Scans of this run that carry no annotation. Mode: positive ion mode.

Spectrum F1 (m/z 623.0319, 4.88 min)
No., Peak m/z, Relative intensity (%)
1, 125.967, 4
2, 269.923, 6
3, 289.932, 5
4, 331.945, 9
5, 351.951, 9
6, 353.947, 5
7, 393.965, 21
8, 395.959, 4
9, 413.971, 13
10, 415.966, 14
11, 455.983, 17
12, 457.978, 6
13, 475.990, 22
14, 477.985, 36
15, 540.004, 97
16, 541.007, 9
17, 558.016, 28
18, 623.032, 100

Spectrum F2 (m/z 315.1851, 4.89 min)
No., Peak m/z, Relative intensity (%)
1, 117.044, 2
2, 129.046, 2
3, 131.061, 5
4, 145.042, 8
5, 147.057, 7
6, 157.043, 6
7, 171.060, 11
8, 171.096, 3
9, 173.075, 3
10, 187.093, 100
11, 188.097, 10
12, 199.094, 16
13, 209.115, 5
14, 213.111, 13
15, 214.116, 2
16, 227.128, 7
17, 269.178, 4
18, 315.185, 11

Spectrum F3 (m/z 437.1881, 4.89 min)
No., Peak m/z, Relative intensity (%)
1, 93.040, 9
2, 107.057, 6
3, 121.076, 14
4, 124.968, 6
5, 147.093, 9
6, 159.095, 5
7, 161.110, 6
8, 177.145, 7
9, 189.145, 5
10, 191.159, 20
11, 197.117, 5
12, 203.164, 28
13, 205.179, 5
14, 303.109, 11
15, 367.167, 5
16, 389.160, 6
17, 407.166, 5
18, 437.189, 100

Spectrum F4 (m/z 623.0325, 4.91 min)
No., Peak m/z, Relative intensity (%)
1, 125.967, 5
2, 289.930, 6
3, 291.926, 5
4, 331.944, 14
5, 333.940, 6
6, 351.953, 10
7, 353.948, 6
8, 393.965, 22
9, 413.972, 15
10, 415.966, 13
11, 455.984, 20
12, 457.979, 5
13, 475.990, 22
14, 477.986, 36
15, 540.004, 100
16, 541.006, 10
17, 558.015, 32
18, 623.032, 95

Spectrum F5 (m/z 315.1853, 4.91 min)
No., Peak m/z, Relative intensity (%)
1, 129.045, 3
2, 131.061, 6
3, 145.041, 7
4, 147.058, 8
5, 157.042, 6
6, 171.059, 13
7, 171.096, 2
8, 172.064, 3
9, 173.076, 5
10, 187.093, 100
11, 188.097, 9
12, 199.094, 16
13, 209.115, 7
14, 213.111, 18
15, 226.117, 3
16, 227.127, 7
17, 269.177, 5
18, 315.185, 12

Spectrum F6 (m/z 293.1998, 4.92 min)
No., Peak m/z, Relative intensity (%)
1, 91.025, 5
2, 93.041, 10
3, 95.019, 7
4, 105.042, 12
5, 107.022, 7
6, 107.059, 6
7, 119.060, 6
8, 121.040, 8
9, 121.076, 11
10, 133.077, 8
11, 145.079, 7
12, 147.096, 6
13, 151.088, 13
14, 163.091, 8
15, 177.109, 6
16, 245.090, 6
17, 275.188, 6
18, 293.200, 100

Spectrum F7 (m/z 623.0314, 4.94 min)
No., Peak m/z, Relative intensity (%)
1, 125.966, 5
2, 287.935, 4
3, 289.931, 6
4, 291.928, 5
5, 331.944, 12
6, 351.952, 9
7, 353.950, 4
8, 393.963, 20
9, 413.970, 13
10, 415.966, 15
11, 455.983, 20
12, 457.977, 6
13, 475.991, 21
14, 477.985, 40
15, 540.004, 100
16, 541.006, 11
17, 558.015, 32
18, 623.031, 100

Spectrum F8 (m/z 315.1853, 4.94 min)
No., Peak m/z, Relative intensity (%)
1, 95.057, 6
2, 109.074, 9
3, 121.074, 5
4, 131.062, 8
5, 133.078, 7
6, 145.042, 10
7, 147.058, 9
8, 157.044, 9
9, 171.059, 17
10, 173.074, 6
11, 187.093, 100
12, 188.096, 10
13, 199.095, 11
14, 209.115, 8
15, 213.111, 13
16, 227.126, 7
17, 271.190, 9
18, 315.183, 7

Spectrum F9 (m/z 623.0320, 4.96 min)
No., Peak m/z, Relative intensity (%)
1, 269.925, 6
2, 287.936, 5
3, 289.932, 9
4, 290.916, 6
5, 331.945, 13
6, 351.951, 11
7, 353.947, 5
8, 393.963, 24
9, 413.971, 15
10, 415.966, 17
11, 455.984, 19
12, 457.980, 6
13, 475.990, 21
14, 477.986, 40
15, 540.004, 98
16, 541.006, 10
17, 558.015, 33
18, 623.032, 100

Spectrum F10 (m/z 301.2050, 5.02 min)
No., Peak m/z, Relative intensity (%)
1, 109.074, 47
2, 119.061, 18
3, 123.091, 100
4, 131.061, 26
5, 133.077, 60
6, 145.077, 44
7, 147.094, 86
8, 149.111, 15
9, 157.080, 23
10, 159.093, 24
11, 171.096, 46
12, 185.114, 19
13, 193.102, 34
14, 199.131, 45
15, 217.105, 27
16, 241.180, 47
17, 255.196, 39
18, 301.204, 44

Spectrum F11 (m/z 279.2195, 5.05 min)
No., Peak m/z, Relative intensity (%)
1, 67.021, 26
2, 79.022, 15
3, 81.038, 73
4, 93.041, 27
5, 95.056, 100
6, 105.043, 14
7, 107.059, 23
8, 109.074, 28
9, 117.043, 8
10, 119.058, 9
11, 121.075, 16
12, 123.093, 13
13, 131.061, 18
14, 133.075, 8
15, 135.093, 14
16, 145.078, 6
17, 149.109, 16
18, 173.114, 11

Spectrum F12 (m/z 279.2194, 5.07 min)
No., Peak m/z, Relative intensity (%)
1, 67.021, 24
2, 79.022, 29
3, 81.038, 100
4, 82.042, 7
5, 91.025, 11
6, 93.040, 22
7, 95.056, 96
8, 105.043, 15
9, 107.058, 18
10, 109.073, 30
11, 117.043, 9
12, 119.060, 7
13, 121.076, 18
14, 131.061, 18
15, 135.095, 17
16, 145.077, 12
17, 163.090, 7
18, 224.115, 7

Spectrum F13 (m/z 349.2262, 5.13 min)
No., Peak m/z, Relative intensity (%)
1, 134.976, 5
2, 147.094, 7
3, 234.095, 14
4, 320.179, 6
5, 347.212, 12
6, 349.227, 100

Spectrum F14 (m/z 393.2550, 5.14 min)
No., Peak m/z, Relative intensity (%)
1, 81.041, 3
2, 148.998, 5
3, 159.060, 4
4, 183.098, 3
5, 184.056, 13
6, 247.133, 2
7, 393.254, 100

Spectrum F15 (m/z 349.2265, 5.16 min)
No., Peak m/z, Relative intensity (%)
1, 195.081, 11
2, 234.098, 4
3, 284.145, 4
4, 320.176, 4
5, 347.248, 5
6, 349.226, 100

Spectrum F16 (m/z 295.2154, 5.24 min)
No., Peak m/z, Relative intensity (%)
1, 79.023, 45
2, 81.002, 100
3, 81.038, 60
4, 91.024, 36
5, 93.041, 40
6, 95.020, 63
7, 95.056, 49
8, 105.042, 29
9, 107.058, 37
10, 109.074, 33
11, 119.060, 35
12, 121.075, 32
13, 133.077, 38
14, 147.095, 29
15, 151.090, 90
16, 161.111, 27
17, 165.107, 45
18, 277.203, 85

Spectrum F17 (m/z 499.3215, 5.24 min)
No., Peak m/z, Relative intensity (%)
1, 107.059, 1
2, 109.074, 1
3, 184.050, 1
4, 185.023, 1
5, 203.036, 4
6, 268.289, 1
7, 321.230, 1
8, 325.201, 1
9, 337.265, 2
10, 353.201, 1
11, 371.211, 5
12, 372.211, 2
13, 379.276, 1
14, 497.284, 12
15, 497.357, 1
16, 499.322, 100

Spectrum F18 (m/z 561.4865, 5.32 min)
No., Peak m/z, Relative intensity (%)
1, 81.040, 9
2, 95.056, 21
3, 97.072, 9
4, 109.074, 13
5, 159.095, 10
6, 279.219, 10
7, 287.190, 9
8, 293.234, 12
9, 307.250, 20
10, 321.271, 12
11, 405.367, 9
12, 419.379, 10
13, 428.331, 12
14, 431.387, 12
15, 433.401, 15
16, 449.355, 13
17, 543.476, 15
18, 561.485, 100

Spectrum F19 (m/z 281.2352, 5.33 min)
No., Peak m/z, Relative intensity (%)
1, 69.037, 13
2, 79.023, 17
3, 81.038, 36
4, 91.024, 19
5, 93.040, 16
6, 95.056, 57
7, 97.071, 13
8, 105.043, 21
9, 107.058, 18
10, 109.074, 22
11, 119.059, 21
12, 121.001, 12
13, 121.075, 18
14, 133.077, 32
15, 135.093, 20
16, 147.094, 23
17, 149.002, 100
18, 149.109, 13

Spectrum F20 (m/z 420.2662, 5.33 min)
No., Peak m/z, Relative intensity (%)
1, 94.967, 4
2, 123.005, 8
3, 123.096, 6
4, 141.046, 5
5, 147.093, 7
6, 159.096, 5
7, 175.095, 4
8, 207.081, 100
9, 208.085, 13
10, 319.220, 6
11, 353.196, 4
12, 400.352, 6
13, 418.305, 4
14, 418.359, 20

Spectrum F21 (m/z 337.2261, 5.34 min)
No., Peak m/z, Relative intensity (%)
1, 67.021, 7
2, 81.038, 11
3, 93.040, 11
4, 95.055, 10
5, 96.060, 5
6, 107.058, 6
7, 109.075, 5
8, 135.094, 9
9, 140.082, 5
10, 177.105, 13
11, 207.081, 100
12, 208.086, 10
13, 261.208, 5
14, 278.235, 22
15, 279.242, 7
16, 296.248, 72
17, 297.252, 17
18, 335.179, 10

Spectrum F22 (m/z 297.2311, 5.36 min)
No., Peak m/z, Relative intensity (%)
1, 67.020, 4
2, 79.022, 5
3, 81.038, 15
4, 93.041, 12
5, 95.056, 26
6, 107.058, 9
7, 109.073, 13
8, 113.033, 4
9, 121.075, 10
10, 123.091, 4
11, 135.092, 9
12, 153.106, 5
13, 169.102, 4
14, 169.137, 21
15, 183.119, 100
16, 184.124, 9
17, 251.222, 15
18, 261.208, 4

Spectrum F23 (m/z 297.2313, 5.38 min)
No., Peak m/z, Relative intensity (%)
1, 67.021, 4
2, 79.024, 5
3, 81.039, 13
4, 83.054, 4
5, 93.040, 10
6, 95.056, 24
7, 107.058, 7
8, 109.074, 14
9, 113.033, 5
10, 121.075, 8
11, 127.050, 3
12, 135.092, 10
13, 141.104, 4
14, 153.105, 14
15, 169.138, 26
16, 183.119, 100
17, 184.122, 9
18, 251.222, 12

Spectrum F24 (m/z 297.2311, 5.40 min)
No., Peak m/z, Relative intensity (%)
1, 79.023, 7
2, 81.039, 17
3, 83.018, 7
4, 83.055, 12
5, 91.024, 7
6, 93.040, 21
7, 95.056, 35
8, 97.036, 8
9, 107.058, 17
10, 109.074, 22
11, 121.076, 14
12, 135.093, 25
13, 151.126, 5
14, 153.105, 44
15, 169.138, 31
16, 183.118, 100
17, 184.122, 9
18, 251.222, 17

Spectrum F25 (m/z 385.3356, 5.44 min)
No., Peak m/z, Relative intensity (%)
1, 83.055, 9
2, 85.010, 6
3, 95.056, 9
4, 97.036, 15
5, 97.072, 11
6, 103.022, 11
7, 107.058, 7
8, 109.074, 8
9, 123.092, 7
10, 149.110, 10
11, 268.286, 100
12, 269.291, 26
13, 282.303, 9
14, 292.288, 37
15, 293.279, 9
16, 310.299, 59
17, 311.299, 26
18, 385.334, 19

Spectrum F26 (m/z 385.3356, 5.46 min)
No., Peak m/z, Relative intensity (%)
1, 83.054, 10
2, 95.056, 9
3, 97.035, 11
4, 97.072, 10
5, 103.023, 9
6, 107.058, 10
7, 109.074, 8
8, 111.090, 7
9, 123.091, 9
10, 149.110, 10
11, 268.287, 100
12, 269.290, 16
13, 282.302, 6
14, 292.289, 25
15, 293.273, 8
16, 310.300, 56
17, 311.298, 25
18, 385.335, 18

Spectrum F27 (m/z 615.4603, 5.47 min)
No., Peak m/z, Relative intensity (%)
1, 95.056, 10
2, 135.093, 10
3, 138.071, 8
4, 173.109, 8
5, 259.158, 18
6, 279.221, 8
7, 319.213, 100
8, 320.218, 19
9, 351.095, 10
10, 365.136, 11
11, 385.330, 8
12, 453.329, 18
13, 483.201, 15
14, 484.202, 8
15, 577.329, 26
16, 578.332, 10
17, 613.352, 27
18, 613.394, 17

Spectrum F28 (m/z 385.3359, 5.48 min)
No., Peak m/z, Relative intensity (%)
1, 81.039, 10
2, 83.055, 10
3, 95.057, 13
4, 97.036, 17
5, 97.073, 12
6, 103.023, 14
7, 107.058, 13
8, 109.074, 7
9, 111.089, 9
10, 149.109, 10
11, 268.287, 100
12, 269.291, 27
13, 282.300, 7
14, 292.288, 35
15, 293.278, 10
16, 310.299, 53
17, 311.299, 22
18, 385.336, 18

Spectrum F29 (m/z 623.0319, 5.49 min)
No., Peak m/z, Relative intensity (%)
1, 289.931, 4
2, 329.947, 4
3, 331.944, 11
4, 351.952, 9
5, 353.949, 4
6, 393.964, 18
7, 413.971, 12
8, 415.967, 11
9, 455.984, 18
10, 457.979, 6
11, 475.990, 18
12, 477.986, 34
13, 540.005, 89
14, 541.005, 12
15, 558.014, 33
16, 621.394, 5
17, 623.032, 100

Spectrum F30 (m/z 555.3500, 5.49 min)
No., Peak m/z, Relative intensity (%)
1, 133.069, 2
2, 135.093, 2
3, 173.111, 2
4, 245.050, 6
5, 268.288, 3
6, 282.305, 4
7, 296.319, 54
8, 297.323, 9
9, 300.316, 4
10, 393.293, 2
11, 534.600, 9
12, 535.599, 3
13, 552.360, 3
14, 552.606, 100
15, 553.308, 4
16, 553.367, 5
17, 553.611, 47
18, 555.349, 95

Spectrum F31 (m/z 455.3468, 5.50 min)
No., Peak m/z, Relative intensity (%)
1, 109.074, 7
2, 119.060, 10
3, 121.077, 6
4, 133.078, 7
5, 147.095, 10
6, 149.074, 11
7, 149.110, 6
8, 159.094, 7
9, 161.109, 7
10, 163.126, 6
11, 175.127, 7
12, 177.145, 7
13, 189.146, 11
14, 203.163, 17
15, 301.205, 10
16, 437.339, 9
17, 453.328, 8
18, 455.347, 100

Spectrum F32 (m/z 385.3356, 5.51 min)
No., Peak m/z, Relative intensity (%)
1, 81.039, 8
2, 95.056, 9
3, 96.052, 10
4, 97.035, 9
5, 97.072, 11
6, 103.022, 7
7, 107.057, 11
8, 109.075, 10
9, 135.094, 7
10, 149.110, 9
11, 268.287, 100
12, 269.291, 22
13, 282.303, 12
14, 292.287, 34
15, 310.300, 56
16, 311.298, 15
17, 324.316, 9
18, 385.336, 24

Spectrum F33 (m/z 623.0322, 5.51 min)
No., Peak m/z, Relative intensity (%)
1, 289.931, 5
2, 290.917, 4
3, 331.944, 9
4, 351.951, 7
5, 373.956, 4
6, 393.964, 16
7, 395.959, 4
8, 413.971, 11
9, 415.966, 11
10, 455.985, 17
11, 457.980, 5
12, 475.990, 17
13, 477.985, 36
14, 540.004, 93
15, 541.005, 9
16, 558.016, 27
17, 621.400, 4
18, 623.032, 100

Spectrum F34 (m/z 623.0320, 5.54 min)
No., Peak m/z, Relative intensity (%)
1, 289.931, 6
2, 290.917, 4
3, 331.944, 11
4, 333.941, 4
5, 351.953, 8
6, 353.946, 5
7, 393.965, 23
8, 413.971, 13
9, 415.967, 12
10, 455.984, 19
11, 457.982, 5
12, 475.991, 16
13, 477.986, 37
14, 478.988, 5
15, 540.005, 100
16, 541.007, 14
17, 558.017, 30
18, 623.032, 98

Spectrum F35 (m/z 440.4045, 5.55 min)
No., Peak m/z, Relative intensity (%)
1, 81.039, 3
2, 84.049, 2
3, 102.063, 16
4, 109.075, 3
5, 123.091, 4
6, 135.093, 5
7, 147.094, 4
8, 159.093, 3
9, 175.128, 2
10, 187.129, 3
11, 283.251, 79
12, 284.255, 18
13, 300.278, 11
14, 301.280, 3
15, 340.312, 100
16, 341.316, 29
17, 342.319, 4
18, 440.404, 48

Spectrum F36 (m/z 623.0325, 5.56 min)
No., Peak m/z, Relative intensity (%)
1, 269.923, 4
2, 287.936, 4
3, 289.932, 7
4, 331.944, 10
5, 351.952, 7
6, 353.947, 5
7, 393.964, 21
8, 413.971, 13
9, 415.968, 13
10, 455.983, 20
11, 457.978, 6
12, 475.990, 21
13, 477.986, 37
14, 478.984, 4
15, 540.004, 98
16, 541.008, 8
17, 558.016, 35
18, 623.032, 100

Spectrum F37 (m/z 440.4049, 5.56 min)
No., Peak m/z, Relative intensity (%)
1, 85.034, 4
2, 95.055, 5
3, 102.063, 16
4, 109.075, 4
5, 123.093, 4
6, 135.093, 4
7, 147.095, 7
8, 149.112, 5
9, 213.144, 4
10, 283.195, 3
11, 283.251, 81
12, 284.254, 32
13, 300.279, 14
14, 340.312, 100
15, 341.313, 36
16, 342.322, 5
17, 384.337, 3
18, 440.403, 56

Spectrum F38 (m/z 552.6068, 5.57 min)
No., Peak m/z, Relative intensity (%)
1, 135.093, 2
2, 184.054, 3
3, 268.289, 2
4, 282.305, 2
5, 296.320, 51
6, 297.323, 11
7, 300.314, 6
8, 301.325, 3
9, 423.231, 4
10, 495.357, 2
11, 534.592, 9
12, 535.602, 4
13, 549.342, 3
14, 549.375, 3
15, 550.327, 2
16, 550.588, 2
17, 550.625, 7
18, 552.607, 100

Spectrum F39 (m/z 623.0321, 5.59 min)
No., Peak m/z, Relative intensity (%)
1, 269.925, 5
2, 289.931, 7
3, 290.915, 5
4, 331.944, 13
5, 351.951, 7
6, 373.958, 5
7, 393.964, 21
8, 395.959, 5
9, 413.971, 15
10, 415.967, 14
11, 455.984, 20
12, 457.980, 6
13, 475.989, 21
14, 477.986, 36
15, 540.004, 100
16, 541.008, 9
17, 558.015, 35
18, 623.031, 100

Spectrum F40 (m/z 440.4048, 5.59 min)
No., Peak m/z, Relative intensity (%)
1, 81.038, 4
2, 85.034, 3
3, 95.056, 5
4, 102.063, 11
5, 107.058, 4
6, 109.076, 5
7, 121.074, 4
8, 133.076, 4
9, 159.095, 5
10, 189.074, 3
11, 211.129, 3
12, 283.251, 72
13, 284.253, 14
14, 300.278, 17
15, 301.281, 4
16, 340.313, 100
17, 341.315, 22
18, 440.404, 44

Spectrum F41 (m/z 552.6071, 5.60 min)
No., Peak m/z, Relative intensity (%)
1, 109.073, 2
2, 184.056, 2
3, 195.080, 1
4, 197.065, 1
5, 282.306, 2
6, 296.321, 53
7, 297.325, 15
8, 300.317, 6
9, 301.322, 2
10, 423.229, 3
11, 511.333, 1
12, 534.596, 5
13, 535.599, 4
14, 549.334, 1
15, 549.374, 2
16, 550.302, 2
17, 550.626, 6
18, 552.606, 100

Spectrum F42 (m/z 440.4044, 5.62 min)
No., Peak m/z, Relative intensity (%)
1, 85.034, 4
2, 102.064, 14
3, 107.058, 7
4, 121.074, 8
5, 133.077, 6
6, 135.093, 5
7, 145.081, 5
8, 157.079, 4
9, 159.095, 6
10, 161.111, 6
11, 175.094, 5
12, 201.111, 4
13, 283.251, 78
14, 284.255, 9
15, 300.278, 11
16, 340.312, 100
17, 341.315, 21
18, 440.405, 40

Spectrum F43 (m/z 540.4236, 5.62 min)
No., Peak m/z, Relative intensity (%)
1, 81.038, 2
2, 102.063, 7
3, 123.091, 12
4, 124.095, 2
5, 227.111, 3
6, 245.122, 2
7, 283.252, 30
8, 284.255, 6
9, 300.280, 2
10, 327.149, 2
11, 340.312, 100
12, 341.315, 27
13, 342.318, 3
14, 366.331, 6
15, 367.331, 2
16, 537.615, 9
17, 538.615, 2
18, 540.425, 25

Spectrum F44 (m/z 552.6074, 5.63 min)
No., Peak m/z, Relative intensity (%)
1, 149.110, 2
2, 207.081, 1
3, 268.285, 2
4, 275.193, 1
5, 282.306, 2
6, 296.321, 51
7, 297.325, 16
8, 298.318, 1
9, 300.314, 5
10, 301.319, 2
11, 324.358, 2
12, 508.309, 1
13, 534.594, 7
14, 535.596, 3
15, 549.368, 3
16, 550.373, 2
17, 550.629, 6
18, 552.606, 100

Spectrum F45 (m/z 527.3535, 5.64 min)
No., Peak m/z, Relative intensity (%)
1, 185.023, 1
2, 203.035, 5
3, 268.287, 8
4, 269.291, 2
5, 296.319, 9
6, 297.320, 3
7, 300.319, 2
8, 365.296, 2
9, 407.304, 1
10, 453.348, 1
11, 469.328, 1
12, 506.563, 3
13, 507.569, 1
14, 524.575, 26
15, 525.306, 1
16, 525.348, 1
17, 525.577, 10
18, 527.354, 100

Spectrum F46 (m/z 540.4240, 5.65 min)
No., Peak m/z, Relative intensity (%)
1, 102.063, 8
2, 107.056, 2
3, 109.074, 3
4, 123.091, 17
5, 184.053, 2
6, 215.113, 3
7, 227.111, 3
8, 283.251, 29
9, 284.254, 8
10, 300.281, 4
11, 340.312, 100
12, 341.316, 23
13, 342.318, 4
14, 366.329, 5
15, 537.345, 3
16, 537.616, 18
17, 538.605, 5
18, 540.422, 17

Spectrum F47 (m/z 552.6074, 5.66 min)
No., Peak m/z, Relative intensity (%)
1, 79.025, 1
2, 109.073, 1
3, 121.077, 1
4, 184.054, 3
5, 223.080, 1
6, 268.287, 1
7, 282.309, 3
8, 296.320, 54
9, 297.322, 13
10, 298.325, 1
11, 300.312, 5
12, 301.321, 2
13, 534.593, 6
14, 535.598, 4
15, 549.374, 3
16, 550.359, 1
17, 550.629, 7
18, 552.607, 100

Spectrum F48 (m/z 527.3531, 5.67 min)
No., Peak m/z, Relative intensity (%)
1, 135.090, 1
2, 203.034, 3
3, 268.287, 17
4, 269.291, 5
5, 272.281, 2
6, 296.319, 15
7, 297.323, 4
8, 300.313, 1
9, 365.298, 2
10, 407.308, 2
11, 469.336, 1
12, 506.564, 6
13, 507.573, 2
14, 524.574, 42
15, 525.324, 2
16, 525.367, 1
17, 525.576, 23
18, 527.354, 100

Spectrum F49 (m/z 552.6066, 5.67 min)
No., Peak m/z, Relative intensity (%)
1, 123.051, 1
2, 133.076, 1
3, 184.053, 2
4, 239.113, 1
5, 268.292, 1
6, 282.303, 3
7, 296.320, 53
8, 297.323, 10
9, 300.317, 7
10, 301.316, 2
11, 324.359, 1
12, 508.308, 2
13, 534.597, 10
14, 535.602, 3
15, 549.368, 2
16, 550.354, 2
17, 550.625, 6
18, 552.606, 100

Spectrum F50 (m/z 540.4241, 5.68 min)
No., Peak m/z, Relative intensity (%)
1, 81.038, 3
2, 102.063, 14
3, 121.074, 4
4, 123.092, 10
5, 207.086, 3
6, 279.221, 3
7, 283.252, 38
8, 284.257, 5
9, 327.151, 7
10, 340.311, 100
11, 341.315, 20
12, 342.320, 4
13, 366.328, 5
14, 497.317, 5
15, 537.339, 6
16, 537.614, 29
17, 538.599, 8
18, 540.423, 19

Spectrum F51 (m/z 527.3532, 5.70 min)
No., Peak m/z, Relative intensity (%)
1, 131.059, 2
2, 153.069, 2
3, 177.093, 2
4, 203.033, 2
5, 254.270, 4
6, 268.287, 33
7, 269.292, 8
8, 272.282, 5
9, 296.319, 32
10, 297.323, 5
11, 347.218, 2
12, 483.291, 2
13, 506.559, 10
14, 507.567, 4
15, 524.575, 100
16, 525.308, 3
17, 525.577, 41
18, 527.354, 39

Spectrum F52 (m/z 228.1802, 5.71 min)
No., Peak m/z, Relative intensity (%)
1, 67.020, 15
2, 69.038, 6
3, 79.023, 14
4, 81.039, 54
5, 83.054, 11
6, 91.024, 14
7, 92.027, 5
8, 93.040, 25
9, 95.057, 100
10, 105.041, 10
11, 107.059, 12
12, 109.073, 32
13, 111.054, 11
14, 121.073, 7
15, 123.091, 14
16, 133.075, 17
17, 134.081, 6
18, 175.125, 9

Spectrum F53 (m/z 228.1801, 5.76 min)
No., Peak m/z, Relative intensity (%)
1, 67.021, 8
2, 79.022, 15
3, 81.038, 51
4, 83.054, 4
5, 91.024, 9
6, 93.040, 11
7, 95.056, 100
8, 96.062, 5
9, 97.074, 3
10, 105.041, 8
11, 107.031, 3
12, 107.058, 9
13, 109.073, 21
14, 110.079, 3
15, 123.093, 4
16, 133.081, 5
17, 148.066, 6
18, 175.131, 7

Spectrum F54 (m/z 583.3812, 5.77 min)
No., Peak m/z, Relative intensity (%)
1, 95.056, 1
2, 173.077, 2
3, 268.287, 4
4, 273.083, 6
5, 296.319, 9
6, 297.329, 2
7, 300.316, 2
8, 324.353, 11
9, 325.357, 3
10, 352.386, 6
11, 353.388, 2
12, 558.019, 3
13, 562.629, 5
14, 563.631, 3
15, 580.638, 59
16, 581.378, 3
17, 581.641, 36
18, 583.381, 100

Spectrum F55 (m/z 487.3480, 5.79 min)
No., Peak m/z, Relative intensity (%)
1, 119.061, 4
2, 137.109, 3
3, 149.108, 5
4, 209.062, 4
5, 285.171, 6
6, 345.200, 4
7, 353.274, 3
8, 381.266, 4
9, 381.306, 9
10, 382.309, 4
11, 423.322, 35
12, 424.321, 12
13, 427.316, 6
14, 469.327, 100
15, 470.331, 38
16, 471.335, 6
17, 485.108, 8
18, 485.332, 4

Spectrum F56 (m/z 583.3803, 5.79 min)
No., Peak m/z, Relative intensity (%)
1, 268.286, 7
2, 269.289, 3
3, 273.083, 6
4, 296.318, 14
5, 297.325, 6
6, 300.313, 3
7, 324.351, 22
8, 325.358, 7
9, 328.350, 4
10, 352.388, 6
11, 353.392, 3
12, 562.627, 7
13, 563.628, 3
14, 580.390, 3
15, 580.637, 100
16, 581.419, 2
17, 581.643, 47
18, 583.381, 98

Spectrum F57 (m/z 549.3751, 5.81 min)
No., Peak m/z, Relative intensity (%)
1, 195.079, 4
2, 229.128, 3
3, 251.111, 5
4, 267.108, 14
5, 282.305, 2
6, 296.320, 66
7, 297.324, 16
8, 300.315, 8
9, 321.231, 5
10, 324.349, 3
11, 337.264, 2
12, 377.259, 4
13, 509.320, 7
14, 510.322, 2
15, 534.596, 9
16, 535.601, 3
17, 547.355, 7
18, 549.373, 100

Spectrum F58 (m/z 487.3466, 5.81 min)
No., Peak m/z, Relative intensity (%)
1, 95.056, 4
2, 107.059, 5
3, 135.057, 5
4, 135.093, 4
5, 137.109, 6
6, 285.174, 8
7, 331.181, 4
8, 381.302, 7
9, 423.320, 31
10, 424.326, 11
11, 425.330, 5
12, 427.316, 6
13, 441.330, 6
14, 469.328, 100
15, 470.329, 35
16, 471.336, 8
17, 485.104, 11
18, 485.326, 8

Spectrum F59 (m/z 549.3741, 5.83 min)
No., Peak m/z, Relative intensity (%)
1, 195.078, 3
2, 229.132, 2
3, 251.110, 3
4, 267.107, 2
5, 282.306, 4
6, 296.320, 62
7, 297.326, 7
8, 300.317, 7
9, 321.234, 4
10, 337.266, 3
11, 377.258, 4
12, 509.320, 5
13, 510.314, 2
14, 534.595, 9
15, 535.608, 2
16, 546.486, 2
17, 547.360, 8
18, 549.374, 100

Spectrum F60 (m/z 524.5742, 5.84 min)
No., Peak m/z, Relative intensity (%)
1, 109.074, 2
2, 125.069, 2
3, 135.093, 2
4, 142.914, 1
5, 184.055, 1
6, 229.125, 2
7, 254.268, 2
8, 268.286, 30
9, 269.292, 5
10, 272.282, 4
11, 296.321, 33
12, 297.326, 6
13, 298.327, 2
14, 300.316, 3
15, 506.563, 8
16, 507.565, 4
17, 522.594, 30
18, 524.574, 100

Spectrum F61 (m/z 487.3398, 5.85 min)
No., Peak m/z, Relative intensity (%)
1, 111.054, 6
2, 123.091, 7
3, 135.091, 7
4, 175.093, 6
5, 187.128, 7
6, 331.182, 13
7, 381.305, 11
8, 405.309, 9
9, 409.301, 7
10, 411.363, 7
11, 423.318, 38
12, 424.323, 15
13, 425.336, 12
14, 469.326, 100
15, 470.330, 44
16, 484.342, 6
17, 485.107, 16
18, 485.328, 13

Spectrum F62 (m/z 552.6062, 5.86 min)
No., Peak m/z, Relative intensity (%)
1, 184.054, 1
2, 195.082, 1
3, 268.283, 1
4, 282.303, 2
5, 296.320, 59
6, 297.324, 11
7, 298.327, 1
8, 300.315, 6
9, 301.318, 1
10, 321.232, 1
11, 324.352, 2
12, 534.597, 8
13, 535.596, 3
14, 536.601, 1
15, 549.375, 25
16, 550.378, 17
17, 550.628, 8
18, 552.606, 100

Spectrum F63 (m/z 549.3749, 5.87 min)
No., Peak m/z, Relative intensity (%)
1, 135.093, 2
2, 195.080, 2
3, 229.129, 3
4, 251.113, 4
5, 268.285, 4
6, 282.303, 4
7, 296.319, 85
8, 297.324, 12
9, 300.315, 10
10, 319.212, 3
11, 321.231, 2
12, 324.351, 3
13, 375.242, 3
14, 377.260, 3
15, 534.594, 20
16, 535.604, 3
17, 547.358, 24
18, 549.374, 100

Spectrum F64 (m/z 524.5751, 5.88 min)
No., Peak m/z, Relative intensity (%)
1, 109.074, 2
2, 165.071, 1
3, 207.084, 2
4, 254.272, 2
5, 268.287, 37
6, 269.289, 8
7, 272.283, 4
8, 273.288, 2
9, 296.321, 35
10, 297.322, 6
11, 300.315, 4
12, 301.322, 2
13, 506.566, 9
14, 507.573, 5
15, 521.341, 2
16, 521.438, 2
17, 522.595, 31
18, 524.573, 100

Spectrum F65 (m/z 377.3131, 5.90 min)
No., Peak m/z, Relative intensity (%)
1, 69.038, 10
2, 142.053, 11
3, 149.109, 21
4, 155.063, 13
5, 157.079, 100
6, 158.082, 14
7, 159.095, 42
8, 160.097, 16
9, 171.099, 10
10, 183.096, 14
11, 197.116, 14
12, 211.132, 13
13, 225.147, 11
14, 237.149, 10
15, 251.164, 23
16, 252.173, 25
17, 253.181, 23
18, 377.315, 54

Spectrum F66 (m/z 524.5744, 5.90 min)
No., Peak m/z, Relative intensity (%)
1, 109.075, 3
2, 121.075, 3
3, 135.095, 2
4, 168.041, 2
5, 227.109, 2
6, 268.288, 36
7, 269.291, 5
8, 272.283, 3
9, 283.250, 2
10, 296.318, 26
11, 297.326, 4
12, 300.318, 2
13, 506.562, 6
14, 507.566, 6
15, 521.440, 8
16, 522.440, 4
17, 522.597, 35
18, 524.574, 100

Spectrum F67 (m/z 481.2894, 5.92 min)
No., Peak m/z, Relative intensity (%)
1, 95.055, 1
2, 109.073, 1
3, 123.052, 1
4, 139.090, 1
5, 140.047, 1
6, 167.049, 1
7, 167.085, 1
8, 168.046, 1
9, 196.115, 1
10, 207.084, 2
11, 208.082, 1
12, 337.222, 1
13, 355.216, 45
14, 356.221, 13
15, 357.223, 2
16, 373.229, 2
17, 479.309, 5
18, 481.289, 100

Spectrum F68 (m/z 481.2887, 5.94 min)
No., Peak m/z, Relative intensity (%)
1, 97.070, 1
2, 121.074, 1
3, 123.053, 1
4, 140.047, 1
5, 141.067, 1
6, 161.112, 1
7, 167.048, 1
8, 168.046, 3
9, 187.126, 1
10, 207.081, 3
11, 355.216, 50
12, 356.218, 12
13, 357.220, 1
14, 373.227, 3
15, 383.323, 1
16, 463.274, 1
17, 479.310, 5
18, 481.288, 100

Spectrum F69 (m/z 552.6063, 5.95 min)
No., Peak m/z, Relative intensity (%)
1, 282.306, 2
2, 283.251, 1
3, 296.320, 50
4, 297.323, 11
5, 298.327, 2
6, 300.315, 5
7, 301.320, 1
8, 324.353, 1
9, 340.312, 4
10, 341.314, 1
11, 534.596, 8
12, 535.603, 2
13, 536.605, 1
14, 549.373, 3
15, 550.373, 1
16, 550.440, 1
17, 550.623, 7
18, 552.606, 100

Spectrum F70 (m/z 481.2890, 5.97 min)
No., Peak m/z, Relative intensity (%)
1, 95.057, 1
2, 140.047, 2
3, 151.088, 1
4, 161.110, 1
5, 167.048, 1
6, 168.044, 6
7, 169.047, 1
8, 207.082, 2
9, 355.216, 52
10, 356.219, 11
11, 357.225, 2
12, 373.228, 2
13, 374.228, 1
14, 383.321, 1
15, 478.334, 1
16, 479.266, 1
17, 479.315, 3
18, 481.288, 100

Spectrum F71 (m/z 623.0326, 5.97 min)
No., Peak m/z, Relative intensity (%)
1, 289.933, 7
2, 331.945, 10
3, 333.942, 4
4, 351.952, 8
5, 393.964, 20
6, 395.959, 4
7, 413.971, 12
8, 415.967, 11
9, 455.984, 18
10, 457.979, 5
11, 475.990, 20
12, 477.985, 32
13, 538.257, 7
14, 540.003, 87
15, 541.007, 9
16, 558.014, 27
17, 565.244, 5
18, 623.032, 100

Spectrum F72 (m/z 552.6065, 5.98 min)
No., Peak m/z, Relative intensity (%)
1, 123.093, 1
2, 184.053, 1
3, 268.285, 1
4, 282.301, 2
5, 283.310, 1
6, 296.320, 52
7, 297.323, 12
8, 298.322, 1
9, 300.315, 5
10, 301.318, 2
11, 324.350, 1
12, 340.314, 3
13, 534.593, 8
14, 535.599, 4
15, 536.601, 1
16, 549.373, 1
17, 550.626, 6
18, 552.606, 100

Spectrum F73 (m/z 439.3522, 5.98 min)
No., Peak m/z, Relative intensity (%)
1, 107.058, 25
2, 109.074, 22
3, 119.059, 32
4, 121.075, 21
5, 133.077, 26
6, 135.094, 23
7, 147.093, 32
8, 149.109, 17
9, 153.069, 19
10, 163.127, 15
11, 189.145, 50
12, 191.160, 59
13, 201.146, 20
14, 203.162, 100
15, 204.165, 19
16, 205.177, 20
17, 437.189, 15
18, 439.352, 23

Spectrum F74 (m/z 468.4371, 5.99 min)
No., Peak m/z, Relative intensity (%)
1, 81.039, 2
2, 85.034, 2
3, 102.064, 15
4, 123.091, 5
5, 135.094, 2
6, 311.284, 60
7, 312.287, 14
8, 328.310, 12
9, 329.313, 3
10, 368.344, 100
11, 369.348, 20
12, 370.348, 4
13, 412.372, 2
14, 465.293, 5
15, 465.329, 4
16, 466.293, 3
17, 466.331, 3
18, 468.437, 43

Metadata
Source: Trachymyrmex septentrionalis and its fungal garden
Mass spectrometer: impact HD
Extract: dichloromethane:methanol 2:1
Material: fungus garden
Latitude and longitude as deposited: 39.71 N, 74.56 W
Project: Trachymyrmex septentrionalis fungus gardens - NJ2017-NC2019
